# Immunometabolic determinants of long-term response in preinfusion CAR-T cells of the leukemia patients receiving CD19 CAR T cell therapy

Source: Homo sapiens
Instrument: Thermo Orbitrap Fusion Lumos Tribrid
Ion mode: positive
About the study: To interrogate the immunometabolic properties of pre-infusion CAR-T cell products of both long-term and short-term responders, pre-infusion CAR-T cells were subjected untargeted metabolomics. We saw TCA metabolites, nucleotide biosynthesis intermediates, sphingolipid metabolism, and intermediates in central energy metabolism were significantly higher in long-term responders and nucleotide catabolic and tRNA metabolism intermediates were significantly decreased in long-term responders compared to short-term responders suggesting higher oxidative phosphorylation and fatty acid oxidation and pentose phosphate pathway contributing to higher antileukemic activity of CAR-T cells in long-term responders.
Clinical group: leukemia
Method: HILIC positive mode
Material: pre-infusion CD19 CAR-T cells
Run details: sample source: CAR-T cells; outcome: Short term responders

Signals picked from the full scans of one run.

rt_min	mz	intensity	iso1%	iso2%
0.36	138.0913	9.4e5	-	-
0.36	214.1437	5.0e5	-	-
0.36	152.0473	3.4e5	-	-
0.36	179.1180	2.3e5	-	-
0.36	348.2018	1.1e5	-	-
0.36	352.1422	1.1e5	-	-
0.36	75.0997	1.0e6	-	-
0.36	101.1073	3.6e5	-	-
0.36	154.0863	1.6e5	-	-
0.36	164.1182	1.3e5	-	-
0.36	146.1540	1.2e5	-	-
0.36	121.0760	1.2e5	-	-
0.36	168.1132	1.1e5	-	-
0.36	168.1383	9.8e4	-	-
0.36	190.9573	9.6e4	-	-
0.36	294.1005	9.4e4	-	-
0.36	139.1229	9.3e4	-	-
0.36	188.9577	9.2e4	-	-
0.37	110.0712	1.1e6	-	-
0.37	163.0978	1.1e6	9	-
0.37	140.0818	1.0e6	-	-
0.37	122.0713	9.2e5	-	-
0.37	112.0869	5.5e5	-	-
0.37	136.0869	5.2e5	-	-
0.37	151.0976	5.2e5	-	-
0.37	149.0822	4.8e5	-	-
0.37	161.0822	3.9e5	-	-
0.37	137.0821	3.8e5	-	-
0.37	101.0345	3.6e5	-	-
0.37	165.1133	3.5e5	-	-
0.37	138.1025	3.4e5	-	-
0.37	190.1088	3.1e5	-	-
0.37	119.0815	2.9e5	-	-
0.37	76.0393	2.9e5	-	-
0.37	178.1088	2.9e5	-	-
0.37	167.0927	2.5e5	-	-
0.37	96.0556	2.4e5	-	-
0.37	177.1135	2.3e5	-	-
0.37	175.0978	2.3e5	-	-
0.37	204.1243	2.0e5	-	-
0.37	165.0771	1.9e5	-	-
0.37	158.0924	1.4e5	-	-
0.37	182.0925	1.4e5	-	-
0.37	184.1082	1.3e5	-	-
0.37	203.1033	1.3e5	-	-
0.37	128.1182	1.0e5	-	-
0.38	189.1135	1.4e5	-	-
0.38	197.0008	1.1e5	-	-
0.38	234.1126	9.2e4	-	-
0.39	139.9878	9.8e5	-	-
0.39	210.0091	4.3e5	-	-
0.39	402.9877	1.7e5	-	-
0.39	373.9629	1.4e5	-	-
0.39	159.0764	1.0e5	-	-
0.39	120.0808	1.0e5	-	-
0.40	200.1282	1.4e5	-	-
0.42	123.0803	1.2e6	-	-
0.42	113.1073	1.1e6	-	-
0.42	165.9909	1.0e6	-	-
0.42	209.0130	7.7e5	-	-
0.42	194.9973	6.9e5	-	-
0.42	152.0706	3.4e5	-	-
0.42	169.9660	2.3e5	-	-
0.42	187.1078	1.6e5	-	-
0.42	225.9220	1.5e5	-	-
0.42	283.1752	1.4e5	-	-
0.42	398.9640	1.2e5	-	-
0.42	300.2019	1.2e5	-	-
0.42	266.1054	1.1e5	-	-
0.42	220.1333	1.0e5	-	-
0.42	482.4052	1.0e5	-	-
0.42	374.2172	1.0e5	-	-
0.42	185.1285	9.6e4	-	-
0.42	346.2225	9.2e4	-	-
0.43	211.9932	4.4e5	-	-
0.43	141.9833	3.4e5	-	-
0.43	227.2119	1.5e5	-	-
0.43	194.1176	1.5e5	-	-
0.43	285.1698	9.7e4	-	-
0.44	211.0105	1.5e5	-	-
0.45	166.0862	1.7e5	-	-
0.45	360.2017	1.2e5	-	-
0.45	332.1705	1.2e5	-	-
0.45	268.1545	9.7e4	-	-
0.45	151.9791	9.4e4	-	-
0.46	142.0863	1.1e5	-	-
0.47	272.1494	1.4e5	-	-
0.47	250.0253	6.9e5	-	-
0.47	396.9789	1.7e5	-	-
0.47	207.1379	9.9e4	-	-
0.49	156.1019	9.4e4	-	-
0.52	193.0063	1.4e5	-	-
0.53	355.9524	1.5e5	-	-
0.53	156.9906	1.2e5	-	-
0.53	122.0812	1.0e5	-	-
0.53	186.1490	9.3e4	-	-
0.54	168.9825	3.2e5	-	-
0.54	415.9737	9.3e4	-	-
0.56	125.0841	1.2e5	-	-
0.57	136.0869	4.6e5	-	-
0.57	96.0556	2.9e5	-	-
0.57	121.0636	1.8e5	-	-
0.57	181.1085	1.8e5	-	-
0.57	201.1234	1.7e5	-	-
0.57	176.1060	1.7e5	-	-
0.57	139.0947	1.3e5	-	-
0.57	82.0480	1.3e5	-	-
0.57	228.1596	1.3e5	-	-
0.57	158.0924	1.3e5	-	-
0.57	214.1227	1.2e5	-	-
0.57	237.1487	1.2e5	-	-
0.57	167.0815	1.2e5	-	-
0.57	236.1646	1.1e5	-	-
0.57	227.1838	9.7e4	-	-
0.57	103.0502	9.5e4	-	-
0.58	93.0213	7.0e5	-	-
0.58	149.0822	4.3e5	-	-
0.58	137.0821	3.8e5	-	-
0.58	208.0208	1.6e5	-	-
0.58	194.0054	1.5e5	-	-
0.58	134.0964	1.0e5	-	-
0.59	180.1020	1.8e5	-	-
0.59	344.2279	1.1e5	-	-
0.59	612.1828	1.0e5	-	-
0.59	269.2112	9.3e4	-	-
0.60	75.0997	1.0e6	-	-
0.60	123.0802	8.0e5	-	-
0.60	290.1055	1.4e5	-	-
0.60	338.1456	1.2e5	-	-
0.63	112.0869	7.3e5	-	-
0.63	136.0869	7.1e5	-	-
0.63	149.0822	6.3e5	-	-
0.63	151.0977	5.6e5	-	-
0.63	161.0822	5.4e5	-	-
0.63	138.1025	5.1e5	-	-
0.63	137.0821	4.7e5	-	-
0.63	126.1025	4.6e5	-	-
0.63	165.1134	4.5e5	-	-
0.63	179.0928	4.0e5	-	-
0.63	335.0107	3.9e5	-	-
0.63	190.1088	3.9e5	-	-
0.63	96.0556	3.4e5	-	-
0.63	101.0345	3.3e5	-	-
0.63	96.0681	3.3e5	-	-
0.63	138.0661	3.2e5	-	-
0.63	126.0661	3.0e5	-	-
0.63	119.0815	2.9e5	-	-
0.63	204.1242	2.9e5	-	-
0.63	175.0978	2.9e5	-	-
0.63	153.1135	2.9e5	-	-
0.63	176.0931	2.8e5	-	-
0.63	217.1196	2.8e5	-	-
0.63	148.0870	2.7e5	-	-
0.63	150.1026	2.7e5	-	-
0.63	229.1196	2.6e5	-	-
0.63	107.0603	2.6e5	-	-
0.63	200.0929	2.5e5	-	-
0.63	177.1135	2.5e5	-	-
0.63	134.0712	2.5e5	-	-
0.63	188.0929	2.5e5	-	-
0.63	192.1244	2.3e5	-	-
0.63	231.1354	2.1e5	-	-
0.63	108.0556	2.1e5	-	-
0.63	152.0819	2.0e5	-	-
0.63	135.0665	2.0e5	-	-
0.63	241.1193	1.9e5	-	-
0.63	142.0611	1.8e5	-	-
0.63	158.0924	1.8e5	-	-
0.63	214.1083	1.7e5	-	-
0.63	164.1181	1.6e5	-	-
0.63	189.1136	1.5e5	-	-
0.63	184.1082	1.5e5	-	-
0.63	121.0761	1.3e5	-	-
0.63	168.1131	1.2e5	-	-
0.63	82.0651	1.2e5	-	-
0.63	324.2017	1.0e5	-	-
0.63	79.0416	9.6e4	-	-
0.64	86.0838	2.9e5	-	-
0.64	152.1070	1.8e5	-	-
0.64	84.0556	1.8e5	-	-
0.64	182.0925	1.4e5	-	-
0.64	156.0768	1.2e5	-	-
0.64	180.1384	1.1e5	-	-
0.64	75.0552	9.6e4	-	-
0.65	169.9859	1.1e5	-	-
0.65	90.0913	1.0e5	-	-
0.65	114.0913	9.7e5	-	-
0.65	123.0802	8.6e5	-	-
0.65	254.0179	4.3e5	-	-
0.65	397.9629	3.5e5	-	-
0.65	196.1332	2.6e5	-	-
0.65	117.1022	2.1e5	-	-
0.65	394.1543	2.0e5	-	-
0.65	438.9896	1.7e5	-	-
0.65	157.9746	1.5e5	-	-
0.65	250.1439	1.5e5	-	-
0.65	263.0946	1.2e5	-	-
0.65	182.1540	1.2e5	-	-
0.65	248.0960	1.1e5	-	-
0.65	282.2792	9.9e4	-	-
